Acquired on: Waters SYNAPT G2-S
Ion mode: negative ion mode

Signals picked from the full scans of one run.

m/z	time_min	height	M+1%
307.194	12.26	1.4e2	-
218.986	12.26	1.4e2	-
813.373	12.26	1.4e2	-
391.225	12.29	1.7e2	-
135.970	12.29	1.5e2	-
196.983	12.29	1.2e2	-
204.981	12.29	1.1e2	-
106.039	12.33	1.3e2	-
377.272	12.34	1.1e2	-
178.050	12.36	8.6e1	-
294.182	12.38	2.4e2	-
333.137	12.38	9.8e1	-
599.316	12.40	1.9e2	-
339.200	12.40	1.6e2	-
401.001	12.40	1.3e2	-
361.167	12.41	7.6e1	-
168.002	12.43	1.6e2	-
441.255	12.43	1.5e2	-
204.039	12.43	9.5e1	-
171.958	12.45	1.9e2	-
148.051	12.45	1.7e2	-
792.372	12.45	1.0e2	-
205.014	12.48	1.9e2	-
213.013	12.49	1.5e2	-
135.970	12.49	9.7e1	-
253.218	12.51	1.6e2	-
807.379	12.51	1.3e2	-
218.997	12.51	8.9e1	-
145.051	12.53	1.3e2	-
178.051	12.54	2.4e2	-
381.231	12.54	2.3e2	-
121.029	12.54	9.9e1	-
438.954	12.54	7.4e1	-
267.144	12.56	1.4e2	-
312.173	12.56	1.3e2	-
114.934	12.58	1.4e2	-
279.232	12.58	1.2e2	-
379.268	12.58	1.1e2	-
297.153	12.60	2.1e2	-
124.052	12.60	1.3e2	-
379.155	12.60	8.8e1	-
813.365	12.61	2.0e2	-
299.259	12.61	1.2e2	-
294.186	12.68	1.2e2	-
181.020	12.69	1.5e2	-
168.001	12.74	1.7e2	-
837.584	12.76	1.1e2	-
301.157	12.78	1.9e2	-
131.036	12.78	1.7e2	-
213.013	12.78	1.4e2	-
269.212	12.78	1.2e2	-
338.208	12.78	1.2e2	-
312.173	12.80	2.0e2	-
193.086	12.80	1.6e2	-
419.174	12.80	1.1e2	-
339.198	12.84	2.3e2	-
194.905	12.84	1.9e2	-
326.184	12.84	1.4e2	-
294.185	12.84	1.0e2	-
230.977	12.84	7.8e1	-
141.924	12.88	1.9e2	-
384.194	12.89	1.7e2	-
813.367	12.89	1.3e2	-
131.033	12.89	1.2e2	-
228.978	12.94	1.2e2	-
118.925	12.96	1.8e2	-
551.248	12.98	1.0e2	-
313.163	12.98	7.9e1	-
356.159	13.00	1.6e2	-
170.046	13.00	9.2e1	-
307.195	13.02	2.3e2	-
216.853	13.02	1.7e2	-
321.208	13.02	1.5e2	-
294.181	13.04	2.3e2	-
499.178	13.04	1.1e2	-
140.940	13.06	2.2e2	-
793.396	13.06	1.9e2	-
266.154	13.06	1.3e2	-
134.036	13.08	1.9e2	-
344.153	13.08	1.8e2	-
133.051	13.08	1.3e2	-
378.276	13.08	9.4e1	-
300.261	13.09	2.3e2	-
381.177	13.09	2.1e2	-
255.232	13.09	1.4e2	-
186.113	13.09	9.4e1	-
158.048	13.13	1.7e2	-
369.299	13.13	1.6e2	-
161.046	13.13	1.1e2	-
323.189	13.14	1.5e2	-
297.243	13.16	1.8e2	-
131.036	13.16	1.8e2	-
125.928	13.16	1.1e2	-
171.957	13.18	1.8e2	-
557.335	13.18	1.1e2	-
286.986	13.21	1.9e2	-
274.885	13.22	2.0e2	-
377.162	13.22	1.9e2	-
209.079	13.22	1.8e2	-
147.067	13.22	1.3e2	-
